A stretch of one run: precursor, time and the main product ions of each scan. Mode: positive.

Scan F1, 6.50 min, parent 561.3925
141.063 (7), 169.078 (7), 239.986 (8), 240.044 (7), 247.928 (8), 275.084 (7), 335.265 (7), 359.971 (8), 438.651 (6), 561.396 (100)

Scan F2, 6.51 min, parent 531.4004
104.997 (80), 143.015 (100), 170.159 (80), 246.858 (77), 254.255 (70), 270.262 (75), 281.088 (93), 293.177 (70), 323.232 (73), 529.891 (72)

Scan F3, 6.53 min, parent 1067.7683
154.102 (27), 158.965 (34), 226.953 (32), 263.196 (31), 310.205 (28), 313.184 (68), 540.379 (30), 551.391 (35), 553.378 (100), 1064.458 (28)

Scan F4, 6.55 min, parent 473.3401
162.860 (15), 172.122 (14), 183.916 (31), 290.719 (13), 318.125 (15), 350.168 (20), 358.907 (16), 401.175 (17), 445.480 (13), 473.342 (100)

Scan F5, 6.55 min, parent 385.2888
163.142 (17), 196.866 (13), 241.125 (19), 262.106 (12), 297.082 (17), 312.878 (10), 324.342 (17), 337.049 (9), 383.401 (9), 385.293 (100)

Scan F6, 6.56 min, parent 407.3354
134.998 (51), 137.131 (52), 242.082 (92), 243.093 (57), 277.060 (88), 278.057 (100), 295.070 (65), 296.071 (54), 297.062 (52), 305.042 (64)

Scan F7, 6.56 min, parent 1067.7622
310.223 (43), 313.181 (58), 317.841 (39), 460.180 (61), 537.178 (45), 551.408 (36), 553.380 (100), 553.449 (33), 555.379 (55), 870.856 (48)

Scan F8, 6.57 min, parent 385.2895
153.051 (8), 153.961 (10), 195.063 (7), 251.075 (7), 269.095 (9), 276.919 (8), 333.841 (8), 337.118 (13), 343.238 (7), 385.294 (100)

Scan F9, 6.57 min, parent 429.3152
127.926 (14), 153.125 (15), 246.851 (14), 256.886 (12), 311.291 (26), 343.917 (14), 347.261 (17), 348.219 (14), 391.271 (16), 429.318 (100)

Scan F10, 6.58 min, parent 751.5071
129.987 (55), 140.067 (63), 144.071 (63), 479.389 (60), 537.401 (91), 639.271 (68), 676.031 (54), 696.873 (54), 709.372 (100), 749.450 (73)

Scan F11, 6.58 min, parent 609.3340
110.095 (42), 122.083 (55), 273.175 (44), 323.253 (36), 331.174 (38), 473.701 (37), 538.373 (39), 538.410 (38), 606.431 (43), 609.340 (100)

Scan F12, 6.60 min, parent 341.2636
109.097 (91), 142.946 (84), 169.135 (80), 216.979 (100), 234.987 (49), 242.041 (84), 246.789 (71), 284.119 (64), 295.322 (31), 332.069 (11)

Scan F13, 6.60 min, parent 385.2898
153.061 (14), 155.060 (16), 241.997 (10), 243.141 (17), 309.211 (10), 340.144 (18), 345.728 (11), 347.121 (15), 379.123 (20), 385.294 (100)

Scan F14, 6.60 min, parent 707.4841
135.007 (6), 165.057 (7), 217.977 (7), 327.948 (7), 483.345 (7), 525.283 (6), 645.243 (6), 702.444 (7), 705.517 (7), 707.490 (100)

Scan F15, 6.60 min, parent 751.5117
218.915 (29), 240.122 (36), 364.148 (28), 371.174 (35), 530.845 (30), 537.405 (28), 709.375 (36), 710.411 (36), 711.372 (33), 751.519 (100)

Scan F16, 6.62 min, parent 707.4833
99.869 (19), 204.089 (17), 359.187 (16), 376.250 (18), 395.187 (16), 431.143 (21), 537.370 (15), 541.589 (15), 670.812 (17), 707.488 (100)

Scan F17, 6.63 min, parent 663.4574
132.987 (5), 359.213 (5), 409.116 (4), 431.879 (4), 477.114 (4), 479.372 (5), 553.347 (5), 571.091 (5), 612.836 (5), 663.465 (100)

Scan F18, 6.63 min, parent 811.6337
197.079 (19), 217.011 (20), 277.277 (17), 297.242 (44), 371.052 (18), 409.003 (16), 537.399 (100), 538.319 (21), 538.395 (22), 782.784 (19)

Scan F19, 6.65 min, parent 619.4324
133.938 (6), 190.957 (5), 283.268 (4), 289.960 (5), 371.164 (4), 409.155 (4), 430.024 (5), 436.965 (4), 558.918 (4), 619.440 (100)

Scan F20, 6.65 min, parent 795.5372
133.987 (20), 309.988 (22), 312.221 (22), 396.216 (22), 422.811 (20), 431.131 (23), 512.841 (24), 537.406 (24), 708.476 (22), 795.546 (100)

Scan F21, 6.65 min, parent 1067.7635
134.998 (24), 287.970 (31), 313.177 (56), 321.071 (29), 421.842 (26), 538.386 (25), 545.839 (27), 553.388 (100), 554.377 (61), 935.286 (31)

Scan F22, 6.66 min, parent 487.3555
161.090 (76), 189.062 (71), 273.739 (100), 279.123 (74), 321.032 (62), 401.168 (55), 421.171 (83), 421.208 (71), 469.725 (64), 480.885 (60)

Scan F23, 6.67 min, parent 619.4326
240.963 (10), 242.958 (5), 268.202 (6), 385.357 (5), 400.159 (5), 437.226 (6), 558.362 (6), 577.327 (10), 577.359 (7), 619.437 (100)

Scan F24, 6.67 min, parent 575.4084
120.038 (6), 132.991 (6), 223.167 (4), 284.807 (5), 371.147 (5), 409.160 (5), 410.179 (5), 510.837 (4), 558.508 (4), 575.417 (100)

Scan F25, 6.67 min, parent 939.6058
281.132 (10), 365.194 (13), 421.223 (8), 423.322 (9), 425.215 (100), 426.140 (9), 426.220 (18), 428.116 (21), 537.397 (33), 539.398 (11)

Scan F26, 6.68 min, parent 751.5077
104.049 (27), 128.950 (26), 537.395 (28), 653.292 (28), 656.368 (28), 709.376 (39), 710.396 (47), 711.372 (40), 749.511 (28), 751.516 (100)

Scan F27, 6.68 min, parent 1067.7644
303.955 (43), 313.182 (69), 426.058 (44), 537.399 (48), 538.413 (61), 544.830 (57), 553.385 (100), 554.387 (47), 555.394 (47), 556.384 (61)

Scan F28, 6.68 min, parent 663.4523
121.069 (62), 140.964 (60), 184.081 (57), 185.117 (100), 259.098 (73), 449.716 (75), 496.296 (65), 505.364 (59), 581.410 (62), 647.110 (67)

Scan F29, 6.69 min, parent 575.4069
126.960 (6), 196.925 (8), 269.119 (9), 300.171 (7), 436.819 (10), 449.189 (6), 457.865 (7), 491.364 (7), 555.343 (7), 575.414 (100)

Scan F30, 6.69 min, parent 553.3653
184.895 (100), 273.103 (83), 280.151 (85), 313.185 (83), 314.190 (83), 336.177 (92), 416.710 (87), 438.376 (89), 454.558 (83), 489.720 (92)

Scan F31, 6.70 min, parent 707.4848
330.874 (7), 364.293 (7), 395.855 (6), 448.270 (7), 475.749 (7), 537.403 (22), 571.489 (7), 577.232 (7), 579.247 (6), 707.490 (100)

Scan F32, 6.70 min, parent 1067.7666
132.991 (15), 216.929 (14), 313.183 (39), 381.790 (14), 454.859 (14), 553.376 (100), 554.368 (19), 554.630 (14), 555.371 (19), 556.384 (24)

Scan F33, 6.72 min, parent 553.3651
247.928 (63), 271.927 (83), 311.282 (88), 312.298 (67), 313.182 (100), 386.264 (87), 425.656 (97), 487.362 (65), 523.278 (95), 551.634 (72)

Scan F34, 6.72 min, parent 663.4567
167.053 (7), 226.964 (8), 277.227 (10), 309.170 (7), 331.167 (8), 337.883 (7), 427.123 (8), 566.666 (8), 648.458 (7), 663.464 (100)

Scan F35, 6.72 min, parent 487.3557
152.881 (5), 225.866 (5), 232.015 (5), 297.158 (5), 306.170 (5), 392.087 (5), 433.129 (6), 446.313 (6), 485.111 (6), 487.363 (100)

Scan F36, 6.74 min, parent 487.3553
126.953 (83), 131.109 (81), 223.084 (77), 283.103 (77), 305.166 (83), 306.152 (100), 352.238 (96), 403.246 (79), 482.011 (94), 482.991 (77)

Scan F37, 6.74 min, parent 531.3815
97.922 (94), 104.999 (90), 115.021 (78), 143.010 (78), 143.032 (84), 238.038 (100), 252.999 (86), 349.174 (74), 403.218 (78), 409.175 (96)

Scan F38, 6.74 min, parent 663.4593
132.986 (15), 142.965 (10), 220.993 (12), 290.916 (15), 309.189 (10), 327.144 (12), 389.163 (10), 463.195 (15), 619.439 (13), 663.467 (100)

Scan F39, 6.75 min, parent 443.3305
129.992 (7), 175.012 (7), 213.934 (8), 292.064 (8), 335.815 (13), 375.064 (8), 381.875 (9), 385.181 (8), 431.258 (8), 443.335 (100)

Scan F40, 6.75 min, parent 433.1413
209.959 (41), 260.089 (43), 289.039 (97), 304.065 (100), 304.181 (47), 306.083 (57), 322.082 (93), 336.061 (47), 367.219 (45), 433.138 (68)

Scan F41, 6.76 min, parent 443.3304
162.962 (6), 166.991 (7), 219.946 (7), 227.850 (7), 253.760 (9), 261.142 (13), 293.102 (8), 346.872 (8), 392.381 (8), 443.333 (100)

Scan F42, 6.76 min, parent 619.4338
168.937 (42), 222.965 (48), 411.142 (41), 459.134 (43), 495.169 (54), 521.031 (44), 537.398 (48), 577.334 (100), 579.339 (55), 601.222 (43)

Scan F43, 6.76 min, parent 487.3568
106.911 (12), 148.925 (13), 219.115 (14), 245.134 (15), 269.193 (15), 298.174 (13), 347.777 (12), 365.147 (12), 401.163 (13), 487.362 (100)

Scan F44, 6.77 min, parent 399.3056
125.096 (15), 155.032 (14), 184.887 (15), 229.074 (16), 277.041 (14), 283.254 (15), 291.109 (13), 306.284 (17), 311.299 (21), 399.309 (100)

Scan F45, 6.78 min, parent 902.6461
176.114 (16), 276.121 (11), 328.232 (9), 385.162 (18), 388.246 (100), 389.252 (19), 391.292 (9), 537.390 (44), 538.398 (26), 539.413 (13)

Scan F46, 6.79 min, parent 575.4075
144.985 (5), 184.884 (7), 186.955 (6), 268.123 (7), 389.230 (6), 395.851 (6), 414.174 (6), 432.271 (6), 566.319 (6), 575.414 (100)

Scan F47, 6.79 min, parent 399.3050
122.098 (62), 154.062 (100), 155.064 (87), 174.801 (84), 201.162 (82), 206.055 (76), 218.097 (95), 273.088 (84), 283.271 (62), 395.233 (60)

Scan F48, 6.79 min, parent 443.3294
113.910 (73), 163.934 (78), 165.951 (78), 251.091 (73), 257.125 (100), 292.908 (90), 295.913 (69), 385.177 (82), 401.167 (71), 440.136 (98)

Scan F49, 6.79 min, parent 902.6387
176.923 (16), 274.859 (19), 311.299 (19), 322.946 (20), 385.184 (22), 386.142 (16), 388.245 (100), 498.950 (19), 537.392 (39), 890.624 (16)

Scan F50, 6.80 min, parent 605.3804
156.954 (38), 187.093 (43), 204.974 (38), 215.942 (38), 371.170 (38), 404.198 (43), 404.863 (41), 537.397 (100), 538.398 (98), 540.319 (52)

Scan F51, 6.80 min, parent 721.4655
120.005 (32), 184.987 (58), 205.921 (30), 295.024 (30), 355.298 (33), 360.885 (38), 385.186 (64), 537.396 (42), 719.579 (43), 721.466 (100)

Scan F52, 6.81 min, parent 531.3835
123.081 (4), 143.017 (10), 193.081 (5), 211.904 (4), 234.989 (4), 282.983 (4), 300.695 (5), 385.200 (5), 431.287 (4), 531.388 (100)

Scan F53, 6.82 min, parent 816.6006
128.952 (19), 151.969 (17), 184.898 (16), 226.956 (18), 265.182 (18), 273.120 (18), 506.398 (17), 537.393 (100), 538.389 (45), 539.397 (17)

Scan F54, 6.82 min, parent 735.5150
110.026 (29), 158.967 (25), 221.120 (29), 386.201 (30), 438.905 (26), 447.233 (25), 490.336 (26), 514.848 (32), 537.388 (37), 735.521 (100)

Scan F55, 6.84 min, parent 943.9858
312.843 (29), 329.239 (28), 334.070 (40), 370.116 (37), 428.121 (100), 430.122 (28), 433.269 (33), 537.400 (44), 816.328 (31), 943.978 (51)

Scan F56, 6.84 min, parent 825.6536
135.000 (29), 175.953 (36), 311.260 (33), 336.034 (35), 489.015 (33), 537.392 (100), 538.398 (58), 563.571 (30), 587.206 (41), 609.729 (33)

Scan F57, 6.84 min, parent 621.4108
124.084 (58), 198.918 (54), 222.951 (43), 240.959 (100), 331.112 (48), 411.145 (49), 537.379 (50), 577.323 (54), 619.413 (71), 621.416 (78)

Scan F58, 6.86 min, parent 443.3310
140.985 (7), 141.982 (8), 268.792 (6), 290.970 (4), 298.047 (7), 341.235 (7), 350.157 (6), 387.172 (5), 427.106 (7), 443.336 (100)

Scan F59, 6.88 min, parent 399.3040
109.097 (10), 132.109 (12), 155.059 (13), 243.936 (11), 246.101 (10), 258.084 (16), 273.101 (16), 280.301 (10), 311.303 (16), 399.309 (100)

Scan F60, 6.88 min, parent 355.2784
127.998 (58), 142.944 (58), 157.073 (60), 185.174 (21), 209.907 (100), 236.992 (44), 325.795 (10), 326.151 (56), 351.282 (87)

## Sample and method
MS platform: maXis
Sample: method: Bruker maXis qTOF, positive ESI, C18 reversed phase LC-MS/MS; run type: standard; material: natural product library compound MLS000728602
Title: NIH Natural Products Library
